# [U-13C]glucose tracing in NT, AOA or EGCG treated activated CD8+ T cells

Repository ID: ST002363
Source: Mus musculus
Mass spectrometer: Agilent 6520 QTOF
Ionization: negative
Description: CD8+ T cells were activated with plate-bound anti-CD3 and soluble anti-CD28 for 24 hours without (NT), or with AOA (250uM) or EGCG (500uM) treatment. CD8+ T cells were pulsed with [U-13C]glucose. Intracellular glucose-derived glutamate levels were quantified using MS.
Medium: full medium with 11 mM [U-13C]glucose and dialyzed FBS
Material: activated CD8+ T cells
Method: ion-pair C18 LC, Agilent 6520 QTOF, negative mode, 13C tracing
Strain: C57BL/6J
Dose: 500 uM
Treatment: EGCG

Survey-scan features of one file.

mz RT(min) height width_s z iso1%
100.961 1.88 1.2e5 1 - -
269.131 1.88 1.1e4 2 1 14
267.090 1.88 7.5e3 1 1 14
249.152 1.88 5.0e3 2 - -
139.006 1.89 7.5e3 1 - -
371.058 1.89 5.9e3 2 1 25
301.121 1.89 2.0e4 2 1 15
188.038 1.91 8.5e3 2 1 16
218.103 1.94 2.4e4 8 - -
115.002 2.03 1.3e4 1 - -
281.098 2.03 9.2e3 9 - -
117.011 2.03 6.4e3 1 - -
61.988 2.12 8.7e3 16 - -
100.960 2.22 1.1e4 3 - -
115.002 2.28 8.4e3 4 - -
117.019 2.36 8.2e3 10 1 9
175.015 2.36 8.0e3 3 - -
177.016 2.36 4.8e3 3 - -
353.047 2.70 9.4e3 15 1 27
145.008 2.87 1.2e4 82 - -
248.972 2.89 3.1e4 87 - -
279.059 2.94 5.2e3 51 1 15
149.994 2.96 1.3e4 87 - -
296.985 3.04 5.9e3 62 - -
259.002 3.35 5.0e3 33 - -
244.993 3.37 4.7e3 31 - -
226.994 3.37 7.9e3 26 - -
194.990 3.41 7.8e3 22 - -
130.993 3.42 6.3e3 17 - -
176.999 3.43 5.1e3 31 - -
100.933 3.44 1.0e4 26 - -
133.050 3.46 2.0e4 22 - -
117.002 3.50 4.7e3 25 - -
119.034 3.53 9.5e3 30 - -
307.111 3.55 1.5e4 14 - -
218.102 3.57 1.6e4 10 1 13
226.985 3.68 9.0e3 7 - -
339.200 3.69 5.2e3 5 - -
325.184 3.70 1.3e4 4 1 22
311.168 3.71 1.4e4 4 1 21
297.152 3.72 5.6e3 3 - -
129.038 3.73 2.8e4 14 1 18
128.035 3.74 4.6e5 15 - -
257.077 3.74 2.6e4 6 1 13
279.058 3.75 5.4e3 9 - -
175.024 3.76 5.8e3 10 - -
247.062 3.76 1.6e4 6 - -
246.065 3.76 5.0e3 4 - -
61.988 3.80 1.2e4 19 - -
147.029 3.85 3.3e4 12 - -
100.960 3.86 5.6e4 3 - -
233.048 3.88 1.2e4 13 - -
447.133 3.88 8.0e3 13 - -
133.014 3.89 9.9e4 18 1 18
135.021 3.89 4.4e4 19 - -
136.024 3.89 2.8e4 22 - -
137.027 3.89 1.1e4 19 1 7
115.003 3.89 8.3e3 19 - -
235.053 3.90 6.6e3 12 - -
275.022 4.02 6.1e3 10 - -
278.033 4.02 4.7e3 9 - -
277.029 4.03 6.4e3 10 - -
371.060 4.03 1.3e4 2 1 22
130.022 4.13 8.3e3 2 - -
176.019 4.13 8.3e3 2 - -
132.029 4.13 5.1e3 2 - -
129.019 4.13 4.8e3 2 - -
353.048 4.14 3.0e4 2 1 22
175.016 4.14 2.8e4 2 - -
177.022 4.14 1.5e4 2 - -
173.008 4.14 1.1e4 2 - -
178.025 4.14 7.9e3 2 - -
113.989 4.15 7.7e3 64 - -
112.986 4.17 3.1e5 64 - -
68.996 4.20 7.4e4 64 - -
174.040 4.22 8.7e3 4 - -
447.134 4.22 9.2e4 2 1 19
273.127 4.36 1.8e4 6 2 30
272.944 4.46 4.8e3 5 1 10
270.946 4.46 4.8e3 5 - -
528.271 4.47 4.7e3 2 1 34
568.362 4.56 1.6e4 5 1 36
177.039 4.57 6.6e3 8 - -
566.346 4.58 1.8e4 4 1 31
498.289 4.58 7.7e3 2 1 35
543.340 4.61 6.5e3 3 1 25
540.330 4.61 4.6e4 3 1 28
498.288 4.64 6.0e3 2 1 36
480.308 4.65 5.4e3 5 - -
568.360 4.67 1.7e4 2 1 33
588.329 4.67 4.9e3 2 1 36
566.346 4.68 2.1e4 2 1 31
175.024 4.70 8.7e3 6 1 10
540.331 4.71 4.9e4 2 1 27
543.341 4.71 6.5e3 2 - -
149.045 4.73 1.7e4 10 1 9
966.001 4.78 5.5e3 14 - -
1033.988 4.80 5.0e3 33 - -
265.048 5.00 3.4e4 4 1 10
524.247 5.03 5.3e3 1 - -
524.244 5.08 6.3e3 2 - -
526.250 5.08 4.8e3 2 - -
289.070 5.10 9.0e3 4 1 14
157.036 5.12 1.3e4 5 1 7
130.087 5.17 1.2e4 2 1 10
191.019 5.18 6.0e4 17 1 19
124.991 5.19 1.8e4 3 1 4
193.026 5.22 7.5e4 19 - -
195.033 5.22 3.7e4 19 - -
194.029 5.22 2.2e4 17 - -
196.036 5.22 2.1e4 18 - -
197.039 5.22 8.1e3 19 - -
139.984 5.26 6.4e3 5 1 10
622.298 5.33 9.6e3 3 1 29
619.289 5.33 5.2e3 3 - -
179.056 5.36 2.2e4 7 1 7
955.973 5.36 1.2e4 20 1 21
622.300 5.40 8.3e3 2 - -
619.291 5.40 4.8e3 2 - -
160.842 5.40 1.0e4 6 - -
162.839 5.41 1.0e4 6 1 3
197.808 5.44 1.6e4 12 - -
195.811 5.44 1.3e4 14 - -
199.805 5.44 7.5e3 12 - -
336.693 5.51 1.2e4 5 - -
332.698 5.51 3.3e4 12 - -
334.695 5.51 2.8e4 5 - -
408.628 5.51 1.3e4 5 - -
182.835 5.51 1.1e4 6 - -
410.626 5.51 7.7e3 5 - -
258.765 5.51 2.7e4 13 - -
330.701 5.51 1.8e4 6 - -
482.561 5.51 1.7e4 5 - -
480.564 5.51 1.5e4 5 - -
556.494 5.51 1.4e4 5 - -
406.631 5.51 1.3e4 5 - -
630.427 5.51 1.2e4 5 - -
780.291 5.51 1.1e4 4 1 22
554.497 5.51 1.0e4 4 - -
704.361 5.51 9.5e3 4 - -
1000.093 5.51 5.4e3 3 1 14
108.902 5.52 1.7e5 14 - -
110.899 5.52 1.3e5 14 - -
112.896 5.52 2.5e4 14 - -
260.762 5.52 1.6e4 6 - -
484.559 5.52 1.3e4 5 - -
558.492 5.52 1.2e4 4 - -
1004.088 5.52 1.1e4 3 1 15
632.424 5.52 1.0e4 5 - -
706.358 5.52 1.0e4 5 - -
1002.091 5.52 9.9e3 3 1 14
778.294 5.52 9.2e3 4 1 23
708.355 5.52 7.4e3 5 - -
1008.084 5.52 7.2e3 3 1 10
560.489 5.52 7.1e3 4 - -
634.422 5.52 7.0e3 4 - -
404.633 5.52 6.0e3 5 - -
478.567 5.52 5.6e3 5 - -
784.287 5.52 5.6e3 5 1 16
262.760 5.52 5.4e3 6 - -
702.363 5.52 5.2e3 4 - -
856.222 5.52 5.1e3 3 1 13
256.768 5.52 1.8e4 6 - -
184.832 5.52 1.2e4 7 - -
628.430 5.52 6.6e3 5 - -
486.556 5.52 5.5e3 5 - -
854.224 5.52 5.0e3 5 - -
118.931 5.59 7.5e3 5 - -
132.013 5.64 4.6e3 1 - -
186.829 5.67 5.7e3 5 - -
199.805 5.74 6.3e3 7 - -
197.808 5.74 1.4e4 7 - -
195.811 5.75 9.7e3 8 - -
160.842 5.78 1.1e4 7 1 3
68.996 5.78 2.7e4 9 1 2
162.839 5.79 1.0e4 7 - -
955.974 5.80 1.2e4 9 - -
215.033 5.80 5.6e3 4 - -
112.986 5.81 1.1e5 9 1 3
674.513 5.88 7.0e3 7 - -
1032.256 5.88 5.0e3 7 1 21
734.470 5.89 7.6e3 7 - -
624.550 5.89 5.4e3 7 - -
850.387 5.89 6.3e3 7 - -
676.510 5.90 1.3e4 7 - -
736.466 5.90 1.1e4 7 1 42
912.341 5.90 6.6e3 7 - -
618.552 5.90 2.0e4 7 1 31
384.719 5.90 1.9e4 7 - -
616.555 5.90 1.1e4 7 - -
506.628 5.90 8.8e3 7 - -
440.681 5.90 8.7e3 7 - -
910.344 5.90 6.1e3 7 - -
386.716 5.90 1.8e4 7 - -
96.922 5.90 1.6e4 7 - -
154.881 5.90 1.2e4 7 - -
852.385 5.90 9.7e3 7 - -
382.722 5.90 8.4e3 7 - -
1026.261 5.90 6.6e3 7 1 32
647.532 5.90 5.0e3 7 - -
